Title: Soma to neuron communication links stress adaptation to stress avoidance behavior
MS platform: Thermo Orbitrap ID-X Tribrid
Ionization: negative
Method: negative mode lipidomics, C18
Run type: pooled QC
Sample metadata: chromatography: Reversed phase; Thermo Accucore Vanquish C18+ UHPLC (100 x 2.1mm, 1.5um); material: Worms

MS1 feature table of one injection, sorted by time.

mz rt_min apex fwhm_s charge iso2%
367.249 15.88 4.6e4 12 - -
499.291 15.88 4.6e4 17 - -
782.570 15.91 3.9e5 8 1 -
343.176 15.91 2.1e5 644 - -
849.669 15.91 1.9e5 8 1 -
954.640 15.91 1.3e5 9 1 -
448.227 15.91 5.7e4 17 - -
367.176 15.91 4.3e4 17 - -
689.567 15.94 2.3e5 9 1 -
662.549 15.94 9.1e4 6 - -
325.202 15.94 8.9e4 17 - -
1487.189 15.94 8.3e4 6 1 51
757.620 15.94 8.1e4 14 - -
818.626 15.94 7.6e4 6 - -
893.674 15.94 7.3e4 6 - -
507.244 15.94 6.5e4 116 - -
409.332 15.94 5.4e4 26 - -
425.290 15.94 4.9e4 18 - -
280.236 15.94 4.9e4 29 - -
543.281 15.94 4.6e4 12 - -
817.643 15.96 1.3e5 9 - -
772.631 15.96 1.3e5 9 - -
420.232 15.96 5.1e4 12 - -
507.354 15.96 4.9e4 9 - -
802.596 15.99 1.6e5 6 1 -
807.615 15.99 1.1e5 9 - -
416.022 15.99 8.3e4 47 - -
531.244 15.99 6.9e4 35 - -
314.010 15.99 5.5e4 38 - -
258.106 15.99 5.3e4 161 - -
513.270 15.99 4.8e4 9 - -
261.171 15.99 4.6e4 12 - -
777.586 16.01 1.2e5 6 - -
365.267 16.01 8.1e4 14 - -
325.311 16.01 5.9e4 9 - -
463.328 16.01 4.5e4 23 - -
389.145 16.01 4.5e4 9 - -
711.614 16.04 3.7e5 6 1 -
794.569 16.04 3.4e5 8 - -
337.236 16.04 6.4e4 6 - -
457.317 16.04 4.5e4 9 - -
395.316 16.04 4.3e4 43 - -
893.695 16.06 3.0e5 8 1 -
680.583 16.06 3.0e5 8 1 -
620.562 16.06 1.2e5 6 - -
395.192 16.06 7.4e4 100 - -
274.101 16.06 5.5e4 23 - -
453.234 16.06 5.1e4 30 - -
473.202 16.06 4.9e4 30 - -
334.159 16.09 6.6e4 114 - -
389.290 16.09 6.4e4 73 - -
509.260 16.09 5.7e4 32 - -
353.196 16.09 5.4e4 41 - -
906.666 16.11 3.5e5 6 1 -
944.612 16.11 3.4e5 6 1 -
830.627 16.11 3.0e5 8 1 -
930.687 16.11 2.3e5 6 - -
625.523 16.11 2.0e5 6 - -
1068.901 16.11 1.8e5 6 - -
798.562 16.11 1.6e5 14 1 -
814.595 16.11 1.5e5 9 - -
789.625 16.11 1.3e5 6 - -
958.681 16.11 1.2e5 6 - -
473.274 16.11 8.4e4 40 - -
827.566 16.11 6.8e4 6 - -
471.296 16.11 6.3e4 41 - -
575.343 16.11 5.8e4 67 - -
565.286 16.11 5.7e4 14 - -
411.311 16.11 5.7e4 43 - -
561.328 16.11 5.6e4 14 - -
573.291 16.11 5.4e4 21 - -
467.374 16.11 5.0e4 17 - -
559.276 16.11 4.9e4 97 - -
321.192 16.11 4.4e4 52 - -
549.255 16.11 4.3e4 11 - -
922.653 16.14 1.6e5 8 1 -
585.328 16.14 1.0e5 9 - -
1432.108 16.14 8.5e4 6 - -
796.584 16.14 8.3e4 12 - -
421.244 16.14 6.1e4 27 - -
443.301 16.14 6.1e4 20 - -
519.317 16.14 6.0e4 26 - -
459.296 16.14 5.6e4 64 - -
563.307 16.14 5.4e4 24 - -
589.323 16.14 5.3e4 12 - -
445.280 16.14 5.3e4 69 - -
864.643 16.14 4.8e4 8 - -
309.280 16.14 4.7e4 37 - -
309.134 16.14 4.6e4 18 - -
796.546 16.16 2.8e5 8 1 -
834.622 16.16 1.7e5 8 - -
943.670 16.16 1.6e5 12 1 -
535.312 16.16 6.9e4 81 - -
455.228 16.16 6.0e4 138 - -
483.369 16.16 5.6e4 38 - -
1434.120 16.16 5.2e4 6 - -
295.155 16.16 5.1e4 14 - -
437.239 16.16 5.1e4 40 - -
397.259 16.16 4.6e4 59 - -
439.306 16.16 4.3e4 20 - -
727.552 16.19 3.2e5 9 - -
639.520 16.19 2.7e5 15 1 -
836.577 16.19 1.4e5 6 - -
537.488 16.19 1.4e5 6 - -
407.192 16.19 1.2e5 49 - -
547.276 16.19 8.5e4 55 - -
687.520 16.21 1.8e5 6 - -
898.653 16.21 1.0e5 9 1 -
353.160 16.21 6.4e4 55 - -
347.207 16.21 6.2e4 70 - -
357.264 16.21 5.2e4 8 - -
391.233 16.21 5.1e4 18 - -
551.271 16.21 4.8e4 33 - -
704.510 16.24 3.8e5 8 1 -
782.570 16.24 3.2e5 6 1 -
677.491 16.24 2.1e5 6 - -
763.551 16.24 1.8e5 8 - -
811.594 16.24 1.7e5 9 - -
822.562 16.24 1.6e5 11 1 -
365.267 16.24 8.8e4 21 - -
383.171 16.24 6.2e4 58 - -
852.572 16.26 2.4e5 11 1 -
257.240 16.26 5.6e4 20 - -
816.656 16.29 1.7e5 6 - -
949.685 16.29 1.2e5 6 - -
274.101 16.29 4.6e4 23 - -
563.271 16.29 4.4e4 32 - -
766.574 16.32 2.1e5 11 1 -
975.698 16.32 1.6e5 6 - -
515.322 16.32 6.1e4 49 - -
332.143 16.32 5.7e4 110 - -
491.286 16.34 7.7e4 78 - -
805.570 16.34 7.6e4 11 - -
432.953 16.34 6.6e4 107 - -
335.171 16.34 6.5e4 111 - -
906.580 16.34 5.5e4 11 - -
1486.158 16.37 3.5e5 6 1 49
491.408 16.37 3.2e5 8 - -
808.585 16.37 3.0e5 8 1 -
842.626 16.37 1.5e5 6 - -
695.582 16.37 1.3e5 6 - -
432.232 16.37 7.4e4 199 - -
591.302 16.37 7.0e4 40 - -
626.572 16.37 6.8e4 14 - -
340.293 16.37 5.9e4 14 - -
295.119 16.37 5.6e4 35 - -
300.153 16.37 5.6e4 23 - -
485.275 16.37 5.4e4 11 - -
388.205 16.37 5.4e4 24 - -
345.119 16.37 4.4e4 20 - -
479.249 16.37 4.3e4 15 - -
289.031 16.37 4.3e4 17 - -
1460.142 16.39 3.3e5 6 1 42
475.254 16.39 1.7e5 79 1 -
369.228 16.39 6.6e4 61 - -
455.337 16.39 6.2e4 50 - -
369.283 16.39 4.9e4 12 - -
759.601 16.42 2.1e5 8 1 -
1434.127 16.42 1.9e5 6 1 -
942.640 16.42 1.0e5 9 1 -
299.259 16.42 6.9e4 20 - -
499.254 16.42 5.6e4 14 - -
466.310 16.42 5.3e4 47 - -
845.674 16.44 2.3e5 8 1 -
700.609 16.44 1.3e5 6 - -
844.606 16.44 9.4e4 6 - -
727.609 16.47 2.9e5 6 - -
585.510 16.47 2.0e5 6 - -
981.711 16.47 1.2e5 6 - -
784.585 16.47 9.1e4 8 - -
689.536 16.49 1.5e5 9 1 -
694.598 16.49 6.4e4 6 - -
828.656 16.52 3.0e5 6 - -
732.554 16.52 1.4e5 5 - -
1472.142 16.52 1.3e5 8 1 -
505.229 16.52 6.6e4 38 - -
840.573 16.52 6.5e4 6 - -
390.185 16.52 6.5e4 23 - -
371.134 16.52 4.4e4 26 - -
641.547 16.54 2.2e5 8 - -
531.317 16.54 1.0e5 12 - -
751.589 16.54 9.8e4 8 - -
295.228 16.54 8.1e4 87 - -
462.242 16.54 6.8e4 66 - -
427.233 16.54 6.8e4 59 - -
826.536 16.54 6.0e4 9 - -
507.354 16.54 5.9e4 23 - -
359.243 16.54 5.5e4 50 - -
427.270 16.54 5.4e4 123 - -
416.237 16.54 4.4e4 37 - -
415.306 16.54 4.4e4 38 - -
858.666 16.57 3.1e5 8 1 -
702.543 16.57 2.3e5 8 - -
654.568 16.57 2.2e5 8 1 -
754.618 16.57 2.2e5 9 1 -
297.047 16.57 1.7e5 5 - -
473.283 16.57 1.5e5 82 - -
1488.138 16.57 1.5e5 6 1 -
697.573 16.57 1.2e5 6 - -
325.129 16.57 7.3e4 59 - -
905.520 16.57 6.7e4 9 - -
828.483 16.57 6.7e4 6 - -
325.311 16.57 6.0e4 41 - -
728.505 16.60 2.2e5 9 - -
1480.109 16.60 2.2e5 9 1 46
791.555 16.60 2.1e5 11 1 -
499.291 16.60 7.3e4 41 - -
301.217 16.60 6.8e4 11 - -
848.639 16.60 6.1e4 8 - -
813.537 16.60 6.1e4 9 - -
358.195 16.60 6.0e4 178 - -
289.093 16.60 5.9e4 34 - -
425.290 16.60 4.9e4 53 - -
455.374 16.60 4.5e4 18 - -
750.586 16.62 1.3e5 9 - -
305.124 16.62 5.6e4 37 - -
325.275 16.62 5.4e4 84 - -
677.536 16.65 1.0e5 6 - -
892.564 16.65 9.3e4 12 - -
741.624 16.65 7.9e4 12 - -
340.293 16.65 5.8e4 32 - -
436.227 16.65 4.5e4 14 - -
290.132 16.65 4.3e4 49 - -
844.649 16.67 1.1e5 11 - -
770.615 16.67 6.6e4 9 - -
369.283 16.67 4.8e4 30 - -
814.641 16.70 1.9e5 8 - -
686.593 16.70 1.8e5 6 - -
790.547 16.70 1.8e5 6 - -
927.677 16.70 1.7e5 6 1 -
716.604 16.70 1.6e5 6 - -
505.229 16.70 5.0e4 32 - -
890.692 16.72 3.4e5 6 1 -
878.699 16.72 3.2e5 14 1 -
743.640 16.72 2.1e5 6 - -
664.588 16.72 1.9e5 8 - -
639.520 16.72 1.8e5 9 1 -
626.547 16.72 1.6e5 6 - -
820.534 16.72 8.5e4 8 - -
421.244 16.72 5.2e4 30 - -
840.572 16.75 1.6e5 6 - -
371.243 16.75 5.5e4 26 - -
347.207 16.75 5.2e4 99 - -
437.239 16.75 4.9e4 96 - -
397.296 16.75 4.4e4 18 - -
907.711 16.77 2.0e5 6 1 -
694.599 16.77 7.3e4 9 - -
836.578 16.77 7.1e4 6 - -
397.332 16.77 7.0e4 73 - -
387.238 16.77 6.0e4 32 - -
429.285 16.77 5.9e4 56 - -
399.275 16.77 5.7e4 30 - -
315.218 16.77 5.2e4 38 - -
573.328 16.77 4.9e4 17 - -
471.296 16.77 4.8e4 17 - -
513.270 16.77 4.8e4 9 - -
589.323 16.77 4.7e4 24 - -
448.227 16.77 4.6e4 18 - -
376.169 16.77 4.5e4 15 - -
704.559 16.80 3.9e5 8 1 -
798.644 16.80 3.9e5 9 1 -
861.641 16.80 3.8e5 6 - -
608.562 16.80 3.0e5 8 - -
834.622 16.80 2.9e5 6 - -
1490.153 16.80 2.5e5 6 1 -
730.541 16.80 2.5e5 6 - -
703.551 16.80 2.3e5 9 - -
1486.155 16.80 2.1e5 6 - -
346.260 16.80 1.4e5 65 - -
473.274 16.80 1.1e5 14 - -
575.307 16.80 7.4e4 23 - -
595.542 16.80 7.3e4 58 - -
441.285 16.80 7.1e4 18 - -
559.312 16.80 6.8e4 46 - -
281.139 16.80 6.6e4 30 - -
420.232 16.80 6.6e4 29 - -
301.093 16.80 6.5e4 91 - -
353.196 16.80 6.3e4 24 - -
341.269 16.80 6.3e4 30 - -
940.669 16.80 6.1e4 8 - -
455.265 16.80 6.1e4 27 - -
427.306 16.80 5.6e4 26 - -
390.185 16.80 5.6e4 30 - -
439.306 16.80 5.2e4 14 - -
434.211 16.80 5.0e4 29 - -
341.124 16.80 5.0e4 24 - -
551.307 16.80 5.0e4 11 - -
349.186 16.80 4.9e4 56 - -
793.570 16.82 1.2e5 11 1 -
726.625 16.82 8.2e4 6 - -
463.255 16.82 7.9e4 14 - -
418.216 16.82 7.6e4 87 - -
299.259 16.82 5.6e4 34 - -
385.296 16.82 5.6e4 14 - -
441.249 16.82 5.4e4 24 - -
357.264 16.82 5.4e4 14 - -
561.291 16.82 5.4e4 78 - -
509.260 16.82 5.3e4 30 - -
281.176 16.82 5.1e4 23 - -
441.322 16.82 4.9e4 30 - -
427.342 16.82 4.8e4 14 - -
300.153 16.82 4.8e4 18 - -
485.275 16.82 4.6e4 12 - -
874.653 16.85 3.6e5 12 - -
641.518 16.85 2.5e5 5 - -
848.638 16.85 2.0e5 9 1 -
311.186 16.85 1.3e5 29 - -
399.166 16.85 6.6e4 30 - -
435.260 16.85 6.5e4 78 - -
431.264 16.85 6.2e4 29 - -
355.249 16.85 6.0e4 29 - -
413.290 16.85 5.8e4 32 - -
387.275 16.85 5.5e4 24 - -
551.271 16.85 5.4e4 21 - -
411.311 16.85 5.0e4 30 - -
415.306 16.85 4.7e4 18 - -
467.374 16.85 4.6e4 9 - -
270.215 16.85 4.5e4 18 - -
577.286 16.85 4.4e4 30 - -
957.687 16.87 2.8e5 9 1 18
878.660 16.87 1.1e5 9 - -
451.218 16.87 6.9e4 30 - -
455.228 16.87 6.6e4 27 - -
423.420 16.87 6.2e4 17 - -
591.338 16.87 5.8e4 34 - -
388.205 16.87 5.5e4 18 - -
294.179 16.87 5.1e4 38 - -
360.174 16.87 4.8e4 24 - -
589.286 16.87 4.8e4 47 - -
505.302 16.87 4.8e4 12 - -
253.181 16.87 4.6e4 21 - -
289.030 16.87 4.5e4 11 - -
415.160 16.87 4.5e4 24 - -
359.244 16.87 4.3e4 14 - -
447.187 16.87 4.3e4 21 - -
551.540 16.90 3.2e5 6 - -
796.585 16.90 2.7e5 8 1 -
894.581 16.90 5.6e4 21 - -
801.646 16.90 5.5e4 12 - -
746.570 16.93 2.6e5 8 1 -
782.606 16.93 1.0e5 6 - -
487.218 16.93 5.8e4 27 - -
972.696 16.95 2.9e5 6 1 -
893.667 16.95 2.9e5 6 - -
866.648 16.95 2.1e5 6 - -
882.658 16.95 1.3e5 6 1 -
481.229 16.98 4.5e4 30 - -
685.573 17.00 4.0e5 6 1 -
822.601 17.00 3.6e5 6 1 -
798.562 17.00 1.4e5 6 - -
658.554 17.00 1.3e5 6 - -
782.560 17.00 1.2e5 6 - -
272.122 17.00 5.2e4 30 - -
507.354 17.00 4.9e4 21 - -
838.593 17.03 3.2e5 8 1 -
583.567 17.03 2.6e5 6 - -
682.526 17.03 8.6e4 6 - -
989.714 17.03 6.8e4 8 - -
920.596 17.03 5.2e4 6 - -
403.161 17.03 5.1e4 34 - -
757.618 17.05 2.1e5 6 1 -
995.727 17.05 9.5e4 8 1 -
798.600 17.05 9.4e4 8 - -
846.657 17.05 4.9e4 6 - -
317.976 17.05 4.4e4 21 - -
656.510 17.08 6.6e4 8 - -
714.625 17.10 3.6e5 6 1 -
875.656 17.10 1.4e5 11 - -
717.599 17.10 8.6e4 6 - -
305.023 17.10 7.0e4 12 - -
299.006 17.10 6.1e4 12 - -
854.588 17.13 3.0e5 8 - -
670.599 17.13 2.0e5 8 - -
769.594 17.13 6.6e4 6 - -
812.660 17.15 3.6e5 8 - -
828.391 17.15 3.3e5 6 - -
708.614 17.15 2.7e5 11 - -
746.570 17.15 2.6e5 6 - -
954.685 17.15 2.1e5 6 - -
686.545 17.18 3.8e5 6 - -
810.601 17.18 3.7e5 8 1 -
1396.171 17.18 3.3e5 6 1 -
866.337 17.18 3.2e5 8 1 -
847.690 17.18 1.9e5 9 1 -
638.573 17.18 8.1e4 8 - -
592.565 17.20 2.6e5 6 - -
900.669 17.20 2.0e5 9 1 -
686.620 17.20 2.0e5 8 - -
711.589 17.20 2.0e5 9 - -
665.583 17.20 1.9e5 6 - -
780.635 17.20 8.2e4 6 - -
301.217 17.20 7.0e4 111 - -
261.171 17.20 5.4e4 79 - -
796.630 17.23 3.8e5 12 1 -
906.848 17.23 2.5e5 9 1 -
706.610 17.23 2.5e5 6 - -
786.608 17.23 2.4e5 6 - -
710.593 17.23 2.2e5 8 - -
714.588 17.23 2.1e5 8 1 -
712.609 17.23 2.0e5 6 - -
